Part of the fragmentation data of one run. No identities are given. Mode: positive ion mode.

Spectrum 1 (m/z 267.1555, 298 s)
[92.9352 52; 113.0260 75; 127.1199 77; 163.1193 97; 181.1225 54; 195.1411 54; 249.1447 114; 249.1871 64; 264.9921 54; 267.1515 999]

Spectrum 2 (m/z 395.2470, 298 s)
[161.1025 210; 169.0196 226; 209.1067 250; 245.2337 247; 263.0745 374; 293.1678 220; 375.2589 272; 393.1746 480; 393.2226 983; 395.2488 999]

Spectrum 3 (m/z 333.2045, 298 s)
[91.0555 89; 93.0757 116; 149.0608 999; 150.0398 121; 152.0960 85; 175.0880 86; 197.1284 88; 317.1390 95; 331.1849 199; 333.2004 554]

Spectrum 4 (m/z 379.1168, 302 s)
[159.0842 284; 169.1300 284; 193.1262 293; 211.1107 312; 229.0878 293; 257.1304 303; 263.1303 321; 313.2328 284; 377.2030 999; 377.2330 687]

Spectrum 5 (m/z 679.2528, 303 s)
[335.2284 46; 337.1030 597; 338.0834 62; 338.1136 81; 365.0039 46; 365.0629 47; 365.1337 999; 366.1422 184; 367.1435 49; 677.3929 47]

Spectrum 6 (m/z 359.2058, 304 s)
[111.0801 292; 121.1094 277; 155.1034 270; 163.0275 266; 163.0752 999; 179.0738 255; 241.1915 259; 340.2471 259; 341.1951 346; 357.2060 390]

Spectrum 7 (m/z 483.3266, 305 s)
[139.0829 146; 167.1099 119; 189.1168 171; 227.1305 142; 277.1600 157; 277.2118 377; 278.2232 333; 295.2228 999; 296.2194 168; 481.2808 174]

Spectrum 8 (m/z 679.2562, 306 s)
[335.2205 155; 337.1048 445; 338.1078 121; 365.1341 999; 366.1353 155; 367.2024 46]

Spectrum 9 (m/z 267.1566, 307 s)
[109.0889 64; 125.0896 84; 139.0747 72; 165.0557 76; 197.0070 92; 209.0858 70; 250.1443 67; 251.1954 94; 265.1639 86; 267.1545 999]

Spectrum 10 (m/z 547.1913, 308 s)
[233.0735 175; 335.2161 90; 337.0048 63; 337.1038 999; 338.0968 133; 545.2708 58; 545.3027 54; 545.3383 81]

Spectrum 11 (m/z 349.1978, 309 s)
[91.0549 331; 171.0815 271; 180.9913 308; 203.1054 695; 207.1119 299; 248.1471 317; 331.1956 728; 347.1814 999; 347.2365 308; 347.2912 308]

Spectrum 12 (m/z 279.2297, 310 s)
[95.0823 123; 97.0599 123; 169.0525 151; 177.1712 125; 181.0682 184; 191.1363 141; 235.2128 134; 261.1481 182; 277.2144 156; 279.2277 999]

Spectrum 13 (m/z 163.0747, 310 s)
[105.0369 293; 106.0404 57; 163.0782 999]

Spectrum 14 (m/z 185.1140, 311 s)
[99.0762 250; 169.0793 139; 185.1126 999]

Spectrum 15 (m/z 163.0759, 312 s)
[105.0351 229; 107.0768 122; 135.1160 140; 163.0724 999]

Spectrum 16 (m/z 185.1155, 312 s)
[85.1066 64; 124.0884 208; 181.0407 141; 185.1150 999]

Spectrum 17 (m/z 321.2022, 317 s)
[119.0872 33; 177.1339 37; 197.1005 35; 207.1303 34; 259.1590 105; 266.1629 39; 277.1715 46; 319.1848 100; 319.2324 72; 321.2018 999]

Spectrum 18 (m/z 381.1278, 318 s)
[83.0792 603; 155.0537 584; 163.0767 707; 195.0990 999; 305.1557 782; 323.1857 754; 343.2379 641; 365.2258 679; 379.1933 952; 379.2551 612]

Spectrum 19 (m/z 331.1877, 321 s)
[105.0345 325; 149.0216 262; 149.0641 999; 173.0939 471; 173.1160 796; 203.1252 305; 247.0877 242; 277.2096 617; 295.2259 448; 315.1277 328]

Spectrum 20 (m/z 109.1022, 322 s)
[109.0575 97; 109.1030 999; 109.2767 50]

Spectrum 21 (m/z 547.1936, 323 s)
[149.0452 108; 233.0775 200; 234.0852 94; 277.2050 132; 337.0227 101; 337.1013 999; 338.1062 379; 544.3465 99; 545.2410 94; 545.3438 241]

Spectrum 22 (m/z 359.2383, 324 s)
[138.0577 140; 163.0743 999; 170.0860 208; 173.1229 197; 179.1328 135; 201.1340 165; 279.2318 132; 325.1833 149; 343.2180 321; 359.2433 804]

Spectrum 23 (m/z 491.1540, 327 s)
[105.0337 241; 149.0600 200; 160.9940 122; 215.0250 80; 285.0637 74; 334.0948 999; 335.0985 165; 371.0760 156; 389.0895 69; 475.1039 243]

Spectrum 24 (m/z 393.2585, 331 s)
[143.1093 36; 149.0200 57; 221.1182 36; 230.1401 33; 249.1377 33; 272.1662 35; 337.0850 56; 391.2121 36; 391.2364 44; 393.2592 999]

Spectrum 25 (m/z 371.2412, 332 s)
[97.1010 191; 129.0932 142; 154.0724 136; 171.0998 180; 189.1087 170; 209.1603 120; 223.1196 120; 227.1319 237; 279.1984 118; 371.2447 999]

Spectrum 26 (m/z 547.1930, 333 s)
[233.0785 202; 234.0715 58; 337.1027 999; 337.2369 84; 338.1081 204; 339.1086 55; 545.2833 93; 545.3289 119]

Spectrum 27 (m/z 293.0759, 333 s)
[145.1039 540; 190.0870 484; 229.1774 467; 237.1495 620; 245.1637 588; 247.1785 508; 275.1965 999; 277.2139 677; 291.1553 524; 291.2390 693]

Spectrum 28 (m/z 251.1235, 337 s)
[109.0674 54; 143.1047 97; 156.1320 58; 179.0680 16; 193.0912 77; 251.1251 999]

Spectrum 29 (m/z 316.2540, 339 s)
[105.0324 129; 149.0594 999; 150.0650 97; 279.2301 108]

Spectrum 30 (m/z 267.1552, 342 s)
[145.1123 528; 151.1410 463; 179.1372 414; 191.1833 504; 194.1183 625; 203.1682 382; 215.0378 398; 223.2006 585; 233.1996 422; 251.1917 999]

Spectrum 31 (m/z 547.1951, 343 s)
[233.0773 170; 234.0860 58; 255.2173 58; 337.1011 999; 338.1000 103; 545.3328 77; 545.3677 58]

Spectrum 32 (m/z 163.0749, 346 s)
[91.0535 210; 105.0302 999]

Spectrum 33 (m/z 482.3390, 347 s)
[133.1051 329; 249.1421 329; 277.2205 333; 293.2075 973; 295.2299 502; 445.2758 458; 463.2966 324; 465.3039 649; 465.3312 999; 480.2810 467]

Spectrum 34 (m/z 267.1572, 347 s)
[98.9797 273; 141.1262 129; 155.0454 262; 165.0965 151; 189.1678 118; 196.9668 133; 211.1069 147; 224.0330 138; 251.1956 151; 267.1540 999]

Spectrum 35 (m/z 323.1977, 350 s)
[137.0012 999; 163.1413 167; 183.1310 139; 191.1251 163; 193.0633 348; 211.0725 365; 217.1087 149; 267.1313 746; 307.1770 149; 321.2392 188]

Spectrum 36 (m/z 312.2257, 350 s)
[141.1109 207; 149.0507 251; 149.0658 195; 209.1120 188; 247.2025 479; 248.2100 242; 277.2186 232; 293.2156 999; 294.2086 209; 295.2253 332]

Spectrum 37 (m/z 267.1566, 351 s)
[108.0966 85; 116.9956 85; 151.1135 108; 179.1413 115; 197.0043 103; 211.0602 77; 249.1188 109; 249.1511 77; 251.1996 184; 267.1535 999]

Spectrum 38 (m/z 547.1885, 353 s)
[233.0807 140; 261.1097 57; 335.2206 52; 337.0348 72; 337.1016 999; 338.0764 97; 338.1031 182; 545.3408 124]

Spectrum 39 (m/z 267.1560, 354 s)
[79.0572 80; 111.1193 77; 121.1033 91; 167.1395 94; 185.0965 99; 215.1085 112; 249.1832 96; 249.2217 144; 251.1937 91; 267.1566 999]

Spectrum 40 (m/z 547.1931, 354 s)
[201.1151 51; 233.0804 310; 277.1880 51; 337.1041 999; 337.2277 53; 338.0296 83; 338.0717 88; 338.1104 266; 545.3214 183; 545.3597 104]

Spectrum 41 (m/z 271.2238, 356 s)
[93.0622 78; 156.0821 91; 159.1194 64; 165.1252 72; 171.1200 83; 193.2059 63; 217.1862 76; 225.2202 104; 235.1920 66; 271.2226 999]

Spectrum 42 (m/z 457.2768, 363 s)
[93.0707 999; 181.1001 806; 213.0568 842; 287.2244 974; 289.1815 782; 419.2210 746; 437.3307 999; 440.3592 758; 455.1847 758; 455.3094 938]

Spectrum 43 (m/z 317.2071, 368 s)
[95.0899 37; 99.0801 33; 106.0104 47; 149.0105 44; 149.0575 600; 150.0585 58; 244.1772 50; 315.1998 39; 315.2440 43; 317.2057 999]

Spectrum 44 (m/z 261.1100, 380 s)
[135.0436 682; 139.0785 650; 159.1030 666; 191.0997 999; 207.1333 793]

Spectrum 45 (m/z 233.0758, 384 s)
[135.1133 68; 149.1348 84; 151.1445 42; 191.1896 18; 213.0381 21; 233.0795 999]

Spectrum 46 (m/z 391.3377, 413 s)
[89.0569 588; 134.0915 459; 151.0816 524; 195.1239 999; 196.1255 685; 214.9115 451; 264.2427 540; 303.2115 596; 363.3122 572; 377.3217 975]

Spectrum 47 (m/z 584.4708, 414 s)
[177.1026 239; 255.2334 148; 267.1593 252; 294.1614 151; 338.1075 182; 371.2369 171; 523.2923 210; 567.4373 275; 581.4086 168; 584.4714 999]

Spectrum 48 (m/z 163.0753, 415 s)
[105.0322 242; 163.0752 999]

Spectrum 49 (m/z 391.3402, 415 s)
[85.1072 185; 113.1326 210; 133.0822 210; 177.1146 200; 191.1770 182; 195.1201 999; 286.2657 164; 325.2096 170; 351.2498 255; 389.2378 276]

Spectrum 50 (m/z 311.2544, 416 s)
[109.0947 856; 129.0911 455; 149.0839 490; 165.1337 500; 177.1611 642; 206.1968 597; 293.2445 999; 303.1837 482; 309.1609 607; 309.2454 464]

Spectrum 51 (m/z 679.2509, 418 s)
[337.1022 558; 338.1047 81; 365.1349 999; 366.1354 194; 677.4675 130]

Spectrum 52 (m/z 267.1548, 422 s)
[112.0556 155; 163.1461 114; 191.1585 173; 197.1331 112; 248.1572 145; 249.1027 88; 249.1459 153; 267.1552 999]

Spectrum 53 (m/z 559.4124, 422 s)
[181.0810 31; 189.1177 29; 261.1411 32; 267.1414 38; 333.1673 28; 407.2307 29; 556.3264 32; 556.4474 38; 557.4167 44; 559.4100 999]

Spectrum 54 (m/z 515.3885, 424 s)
[95.0874 29; 105.0277 26; 150.0644 27; 234.0757 34; 317.2113 24; 339.1641 22; 475.3318 34; 513.1863 39; 513.3605 28; 515.3895 999]

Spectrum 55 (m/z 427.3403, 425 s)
[111.0312 48; 127.0607 49; 167.0990 50; 203.1689 60; 225.0665 85; 299.1051 46; 315.2191 49; 411.3511 54; 425.3207 65; 427.3383 999]

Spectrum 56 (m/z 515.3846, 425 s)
[89.0364 19; 219.1067 21; 232.1066 19; 261.1074 26; 333.1292 20; 483.2608 20; 513.1871 38; 513.3074 27; 513.3535 34; 515.3868 999]

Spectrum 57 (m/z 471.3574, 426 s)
[245.1792 24; 261.1095 31; 289.1240 22; 451.3837 22; 452.3576 26; 453.3240 57; 455.3209 21; 469.1989 26; 469.3231 43; 471.3619 999]

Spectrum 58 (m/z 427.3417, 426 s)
[113.0621 299; 197.0848 320; 225.0795 999; 229.1635 327; 233.2240 451; 283.2524 409; 299.1499 380; 355.1999 299; 410.3296 434; 411.3617 515]

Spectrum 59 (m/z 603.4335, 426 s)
[207.1428 110; 233.0853 108; 261.1086 453; 291.1105 130; 365.0849 160; 365.1275 999; 366.1357 241; 434.3482 108; 601.3934 170; 601.4408 167]

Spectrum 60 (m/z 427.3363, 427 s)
[133.0977 34; 175.1539 34; 179.0691 41; 189.1214 36; 355.2124 69; 391.3319 33; 393.3364 49; 411.3304 59; 411.3618 152; 427.3399 999]

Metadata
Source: Homo sapiens
Acquired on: maXis
This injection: extract: 80% methanol; method: reverse phase C18, positive ESI, maXis II; treatment: decomposition of donor body outdoors; clinical group: deceased; material: skin swab
Project: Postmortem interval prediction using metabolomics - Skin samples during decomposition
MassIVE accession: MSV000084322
